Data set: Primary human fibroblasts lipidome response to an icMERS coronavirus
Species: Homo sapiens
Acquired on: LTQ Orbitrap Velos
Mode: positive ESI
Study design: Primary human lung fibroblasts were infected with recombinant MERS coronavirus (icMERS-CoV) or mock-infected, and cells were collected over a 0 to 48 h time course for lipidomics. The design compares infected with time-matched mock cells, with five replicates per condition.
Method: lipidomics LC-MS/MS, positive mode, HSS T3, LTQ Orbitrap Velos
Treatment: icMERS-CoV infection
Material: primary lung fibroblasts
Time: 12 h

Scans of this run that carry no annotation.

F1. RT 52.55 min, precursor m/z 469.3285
strong (>30%): 329.227 452.456
medium (5-30%): 111.047 171.074 259.158 269.273 283.303 315.301 330.252 354.219 385.384 391.351 411.504 423.422 426.669 433.448 450.493 461.001

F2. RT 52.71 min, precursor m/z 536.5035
strong (>30%): 149.045 281.051 299.061 415.036
medium (5-30%): 119.086 147.066 167.055 221.084 223.064 239.099 240.103 326.968 341.016 344.975 359.027 499.127
weak (<5%): 145.864 291.821

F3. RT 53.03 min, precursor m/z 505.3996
strong (>30%): 487.488
medium (5-30%): 245.288 267.205 371.444 447.395 469.524 488.525 496.493 497.364
weak (<5%): 253.165 339.414 341.395 349.385 383.463 444.498 463.521 472.770 499.025

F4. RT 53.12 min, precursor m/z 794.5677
strong (>30%): 184.000
medium (5-30%): 607.780 608.753 609.673 611.541 653.633 735.562
weak (<5%): 184.897 435.266 518.391 606.744 612.608 651.756 652.909 671.686 734.618 736.645 754.791

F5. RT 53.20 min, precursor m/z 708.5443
strong (>30%): 184.073
medium (5-30%): 185.077 186.078
weak (<5%): 125.000

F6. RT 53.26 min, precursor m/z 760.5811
strong (>30%): 183.992
medium (5-30%): 184.992 186.074 376.287 385.294 606.701
weak (<5%): 575.588 742.786 743.633

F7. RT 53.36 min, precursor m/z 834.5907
strong (>30%): 184.037 747.653
medium (5-30%): 184.998 186.074
weak (<5%): 262.134 523.536 524.633 552.529 627.921 649.803 651.668 775.793 817.716

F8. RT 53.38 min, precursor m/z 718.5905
strong (>30%): 184.040 577.655
medium (5-30%): 185.032 575.698 576.717 700.707
weak (<5%): 699.840

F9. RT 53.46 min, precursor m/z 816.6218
strong (>30%): 631.650 675.584
medium (5-30%): 184.013 630.694 718.575 757.585 758.724 798.746
weak (<5%): 185.102 389.338 509.291 629.728 632.458 633.649 676.193 756.614 799.753

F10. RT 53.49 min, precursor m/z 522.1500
strong (>30%): 149.045 281.051 299.062 415.037
medium (5-30%): 147.066 167.055 221.084 239.095 326.965 341.017 344.977 359.029
weak (<5%): 109.101 151.149 184.073 225.043 283.031 503.102

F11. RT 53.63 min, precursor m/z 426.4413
strong (>30%): 109.101 130.035 134.880 142.007 259.205 266.335 300.324 401.067

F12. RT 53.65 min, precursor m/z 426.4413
strong (>30%): 408.405 409.443
medium (5-30%): 154.963 169.045 244.243 259.217 328.350 353.392 360.387 370.441 380.368 381.320 418.006
weak (<5%): 170.064 174.148 205.128 365.387 368.162

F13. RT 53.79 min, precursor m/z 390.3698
strong (>30%): 332.352 372.437 373.371
medium (5-30%): 127.023 166.109 168.107 177.192 194.246 203.189 205.211 222.141 252.314 274.298 286.278 306.212 330.329 345.332
weak (<5%): 111.039

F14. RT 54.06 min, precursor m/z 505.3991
strong (>30%): 355.179 487.653 488.507 497.361
medium (5-30%): 221.276 223.085 283.179 347.282 393.475 407.402 417.202 447.462 455.047 459.465 463.515 477.567 487.002 489.511

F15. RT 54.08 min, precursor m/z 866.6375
strong (>30%): 681.680 781.756 808.715
medium (5-30%): 683.567 725.765 806.647 807.733 848.950
weak (<5%): 184.009 637.543 679.746 680.927 695.651 735.775 779.769 794.644 797.741 828.289

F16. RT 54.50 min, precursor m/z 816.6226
strong (>30%): 631.693
medium (5-30%): 184.001 675.599 757.660 758.661
weak (<5%): 185.017 630.765 718.696 773.473 780.796 798.735

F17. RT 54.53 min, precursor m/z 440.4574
strong (>30%): 422.452 423.502
medium (5-30%): 191.236 239.148 296.330 341.285 348.825 352.653 374.456 395.464 404.325 405.748 420.437
weak (<5%): 228.230 253.318 366.280 368.043 380.376

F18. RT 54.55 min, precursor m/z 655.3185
strong (>30%): 638.151
medium (5-30%): 171.199 203.247 263.329 267.333 340.091 371.416 386.423 398.325 517.628 587.793 595.148 599.837 611.805 620.634 635.697 637.107 638.831

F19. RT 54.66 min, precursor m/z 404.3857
strong (>30%): 404.386
weak (<5%): 95.011 119.088 123.117 150.115 185.091 202.156 237.091 397.038

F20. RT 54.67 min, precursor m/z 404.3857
strong (>30%): 96.934 326.160 330.229 386.477 387.406
medium (5-30%): 151.078 173.181 203.117 218.120 222.185 227.121 262.296 319.397 331.331 341.391 359.410 372.238 382.216

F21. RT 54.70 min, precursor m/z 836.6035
strong (>30%): 183.974
medium (5-30%): 185.059 186.011 262.053 651.643 749.495 777.689
weak (<5%): 243.991 629.749 649.670 653.671 677.569 678.596 694.678 754.615 776.645 778.549 818.329

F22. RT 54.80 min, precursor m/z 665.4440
strong (>30%): 609.563 630.617 647.746 648.628
medium (5-30%): 184.108 371.356 553.416 607.585 608.737 613.621 623.783 629.913 647.024 649.563
weak (<5%): 336.094 352.434 583.598 651.478

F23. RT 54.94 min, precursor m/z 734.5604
strong (>30%): 184.000
medium (5-30%): 184.990 185.978
weak (<5%): 549.652 593.625 716.642

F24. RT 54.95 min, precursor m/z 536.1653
strong (>30%): 149.045 281.051 299.062 415.037
medium (5-30%): 147.066 167.056 221.085 223.064 239.095 326.966 341.018 344.977 359.029
weak (<5%): 225.043 283.031 297.083 355.070 503.108

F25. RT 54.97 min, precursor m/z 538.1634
strong (>30%): 149.045 281.051 282.052 283.048 299.062 300.062 301.059 417.035
medium (5-30%): 147.066 151.042 167.055 221.084 223.065 328.963 343.015 346.974 361.026 416.037

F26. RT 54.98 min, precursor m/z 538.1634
strong (>30%): 505.210 521.234
medium (5-30%): 281.077 282.065 283.085 299.046 301.079 504.185 520.337
weak (<5%): 300.088 417.132 519.193

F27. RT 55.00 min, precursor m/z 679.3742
strong (>30%): 321.997 323.307 662.248
medium (5-30%): 305.301 660.648
weak (<5%): 151.117 179.198 184.022 209.200 223.204 235.229 358.238 371.055 567.465 623.512 644.623 662.898

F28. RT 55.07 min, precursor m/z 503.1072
strong (>30%): 149.045 281.051 299.062 344.977 415.037
medium (5-30%): 147.066 167.055 221.084 239.095 326.966 341.018 359.029
weak (<5%): 225.043 283.029 324.988 399.007

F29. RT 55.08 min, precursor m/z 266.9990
strong (>30%): 249.281
medium (5-30%): 137.158 156.074 157.087 178.183 211.112 220.194 225.233 257.183
weak (<5%): 209.210

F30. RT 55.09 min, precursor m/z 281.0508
strong (>30%): 263.215 267.080
medium (5-30%): 123.030 143.098 149.122 182.093 193.167 207.235 211.120 221.141 222.233 239.104 255.123 265.138 269.305 270.950

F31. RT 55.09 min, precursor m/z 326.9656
strong (>30%): 250.947 309.318
medium (5-30%): 123.122 133.123 137.051 175.036 191.049 204.195 221.255 222.280 230.186 272.045 281.298 285.311 308.172
weak (<5%): 215.068 266.170 310.009

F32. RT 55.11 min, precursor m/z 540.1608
strong (>30%): 149.045 151.041 283.048 284.049 285.045 301.059 302.060 303.056 417.035 419.033
medium (5-30%): 150.044 281.052 282.051 299.062 300.062 346.974 348.972 418.035

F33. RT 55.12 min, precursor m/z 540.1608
strong (>30%): 507.190 523.197
medium (5-30%): 283.044 285.052 522.249
weak (<5%): 281.051 282.056 284.022 299.068 300.096 301.076 302.119 303.091 506.252

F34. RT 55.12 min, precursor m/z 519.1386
strong (>30%): 149.045 281.051 299.062 344.977
medium (5-30%): 147.065 167.056 221.084 223.064 225.043 326.967 341.018 359.028 415.037
weak (<5%): 116.959 207.036 239.095 284.094 355.070

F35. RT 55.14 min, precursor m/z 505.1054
strong (>30%): 149.045 151.042 281.051 283.048 299.062 301.059 346.974 417.035
medium (5-30%): 147.066 150.044 167.055 221.085 282.052 300.062 328.964 343.015 344.975 361.026

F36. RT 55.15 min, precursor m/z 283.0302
strong (>30%): 247.263 265.329 268.056
medium (5-30%): 89.041 121.129 122.088 133.047 135.160 163.192 170.089 191.205 209.135 211.219 222.257 237.200 255.305 267.026 269.094

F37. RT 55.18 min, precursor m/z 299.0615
strong (>30%): 99.096 129.961 131.009 165.900 180.200 218.170 227.883 248.976

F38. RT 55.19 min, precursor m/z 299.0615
strong (>30%): 280.940
medium (5-30%): 123.069 165.014 168.160 183.123 185.086 203.113 213.087 215.190 221.255 235.212 239.082 240.304 253.241 254.256 257.178 263.201 283.110

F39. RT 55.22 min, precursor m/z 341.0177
strong (>30%): 323.334 325.121 326.047
medium (5-30%): 73.096 83.045 95.064 103.125 111.153 185.197 201.174 235.279 261.255 267.316 280.214 298.060 326.971
weak (<5%): 178.165 278.223

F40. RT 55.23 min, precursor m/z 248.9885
strong (>30%): 118.086 132.128
medium (5-30%): 161.050 176.061 214.084 231.188
weak (<5%): 123.081 132.959 151.074 153.025 165.118 179.157 187.148 193.083 195.241 225.943

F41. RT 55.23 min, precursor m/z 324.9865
strong (>30%): 324.987
weak (<5%): 264.987 265.990 309.962

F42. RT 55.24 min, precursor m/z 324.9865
strong (>30%): 267.301 307.233
medium (5-30%): 123.158 207.127 213.117 233.212 265.132 266.254 289.353 306.247 308.071 310.298 316.376
weak (<5%): 155.167 195.186 211.231 241.194 264.273

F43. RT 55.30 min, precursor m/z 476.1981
strong (>30%): 149.045 221.084 225.043 239.095 281.051 295.103 299.062
medium (5-30%): 147.065 167.056 207.032 285.011 313.112 355.069 369.121
weak (<5%): 181.123 209.012 222.148 227.022

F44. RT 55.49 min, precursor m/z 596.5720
strong (>30%): 520.525 538.660
medium (5-30%): 521.355 561.530 577.628 578.687 579.513
weak (<5%): 207.107 236.299 305.381 341.383 355.051 395.416 478.859 518.449 538.037 554.451 563.426

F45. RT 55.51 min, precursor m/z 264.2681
strong (>30%): 82.038 133.130 246.193
medium (5-30%): 81.078 135.107 194.102 229.080 247.264
weak (<5%): 95.022 96.016 109.033 110.092 143.051 149.118 220.208 222.044 227.209 245.184

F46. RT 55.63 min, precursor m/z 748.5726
strong (>30%): 184.073
medium (5-30%): 185.077 186.078 705.474
weak (<5%): 120.966 124.999 146.982 164.008 385.274 607.497 624.503 704.475

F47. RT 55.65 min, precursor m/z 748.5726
strong (>30%): 184.031 364.302
medium (5-30%): 185.016 186.039 385.339 624.617 704.650 705.639 730.600
weak (<5%): 266.246 606.668 607.723 623.624 703.870

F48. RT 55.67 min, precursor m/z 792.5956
strong (>30%): 184.010 607.659 651.633
medium (5-30%): 605.625 606.672
weak (<5%): 482.444 733.680 748.716

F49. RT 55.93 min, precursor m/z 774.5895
strong (>30%): 184.045
medium (5-30%): 185.028 186.017 385.331 390.314 650.693 730.648 731.640
weak (<5%): 412.404 632.646 633.668 649.674 651.747 729.620 756.729

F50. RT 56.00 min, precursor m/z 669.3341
strong (>30%): 295.278 340.047 652.286
medium (5-30%): 650.736
weak (<5%): 151.069 181.206

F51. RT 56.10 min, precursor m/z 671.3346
strong (>30%): 295.351 296.351 654.218
medium (5-30%): 340.062 341.143 342.108
weak (<5%): 125.111 165.148 181.095 279.251 294.710 367.351 636.958 639.441 651.328 652.330 654.959

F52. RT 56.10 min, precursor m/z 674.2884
strong (>30%): 311.258 674.289
medium (5-30%): 108.006 148.108 156.809 191.971 257.250 325.952 364.240 382.676 432.057 597.303

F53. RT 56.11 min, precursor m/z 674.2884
strong (>30%): 364.275 656.809
medium (5-30%): 281.145 311.312 599.423 639.755 655.807 657.791
weak (<5%): 295.276 339.320 362.364 392.471 476.288 543.448 614.451 637.857 641.565 665.935

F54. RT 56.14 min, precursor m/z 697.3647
strong (>30%): 599.615
medium (5-30%): 573.622 577.725 679.405
weak (<5%): 186.017 424.397 459.315 469.540 551.608 571.739 572.729 580.769 585.661 600.356 638.717 639.658 653.604 680.553

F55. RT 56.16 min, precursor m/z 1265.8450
strong (>30%): 504.602 616.773 617.920 629.572 746.958 956.895 958.819 1202.140 1222.233 1248.117
medium (5-30%): 614.708 618.616 633.860 773.730 794.875 897.053 1025.716 1172.338

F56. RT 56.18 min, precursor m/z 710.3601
strong (>30%): 585.627 586.684 612.791 691.748 692.687
medium (5-30%): 184.052 186.109 311.376 320.331 443.417 530.788 563.787 608.573 654.641 665.581 675.718 682.849 693.583

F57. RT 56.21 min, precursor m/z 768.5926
strong (>30%): 184.010 627.604
medium (5-30%): 709.534
weak (<5%): 184.984 482.353 585.544 628.294

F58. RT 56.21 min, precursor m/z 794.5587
strong (>30%): 184.073 653.548
medium (5-30%): 146.982 185.077 264.269
weak (<5%): 91.054 95.085 109.101 119.086 121.101 125.000 186.078 252.269 265.253 282.279 339.290 589.519 611.501

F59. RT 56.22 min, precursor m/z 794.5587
strong (>30%): 653.644
medium (5-30%): 184.011 264.261 614.733 652.739 735.582
weak (<5%): 185.011 611.588 616.776 632.733 651.658

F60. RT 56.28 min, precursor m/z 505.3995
strong (>30%): 487.536
medium (5-30%): 281.156 283.113 299.239 319.299 323.383 343.110 408.391 417.362 439.495 445.496 449.425 463.711 477.485 488.589
weak (<5%): 151.104 447.370 460.347

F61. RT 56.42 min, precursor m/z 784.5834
strong (>30%): 184.045
medium (5-30%): 724.649 725.734
weak (<5%): 184.826 599.641 600.651 601.718 723.715 741.703

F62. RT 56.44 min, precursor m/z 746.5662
strong (>30%): 184.018 605.623
medium (5-30%): 603.634 604.663
weak (<5%): 185.004

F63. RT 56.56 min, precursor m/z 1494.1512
strong (>30%): 734.626 760.666
medium (5-30%): 748.659 774.703 943.696 1435.204
weak (<5%): 735.609 761.770 858.637 917.768

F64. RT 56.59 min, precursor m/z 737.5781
strong (>30%): 184.073 185.077
medium (5-30%): 125.000 186.078
weak (<5%): 127.004 187.081

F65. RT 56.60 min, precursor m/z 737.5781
strong (>30%): 184.006 185.024
medium (5-30%): 186.034
weak (<5%): 187.073 499.595

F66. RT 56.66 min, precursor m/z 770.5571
strong (>30%): 629.685
medium (5-30%): 184.042 627.692 628.703
weak (<5%): 185.043 186.141 341.351 342.384 710.674 711.712

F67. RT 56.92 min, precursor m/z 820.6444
strong (>30%): 184.005 679.678
medium (5-30%): 637.710 761.619 762.680
weak (<5%): 184.978 508.452 635.866 651.770 658.873 680.662 782.918

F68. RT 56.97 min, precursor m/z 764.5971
strong (>30%): 184.073 185.077 186.078
medium (5-30%): 187.081
weak (<5%): 125.000 266.985 370.850 418.884 465.796 573.853 657.649 710.986 764.607

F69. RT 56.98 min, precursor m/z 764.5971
strong (>30%): 184.037 185.036 186.027 378.326
medium (5-30%): 187.070 361.399 387.367 404.340 623.719 746.771
weak (<5%): 188.086 376.304 379.275 401.388 524.485 579.578 705.067 705.828

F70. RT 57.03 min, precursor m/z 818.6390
strong (>30%): 184.040 633.766 759.550 760.715
medium (5-30%): 677.627 775.680
weak (<5%): 185.023 478.583 503.598 504.521 506.480 632.794 635.745 678.249 690.167 776.886 800.897 802.066

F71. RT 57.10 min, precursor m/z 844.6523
strong (>30%): 183.989 659.633 703.729 785.752 786.707
medium (5-30%): 478.532 661.623 784.727 826.672
weak (<5%): 505.326 506.311 562.528 628.699 660.425 704.517 724.746 801.807 815.195

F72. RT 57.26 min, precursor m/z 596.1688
strong (>30%): 149.045 221.084 281.051 285.010 299.062 355.070 400.985
medium (5-30%): 147.066 167.056 225.042 239.095 266.999 326.966 344.977 418.995
weak (<5%): 268.980 296.329 415.034

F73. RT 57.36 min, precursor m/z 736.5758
strong (>30%): 184.073
medium (5-30%): 185.077 186.078
weak (<5%): 125.000 736.577

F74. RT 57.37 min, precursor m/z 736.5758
strong (>30%): 184.028
medium (5-30%): 185.036 186.003
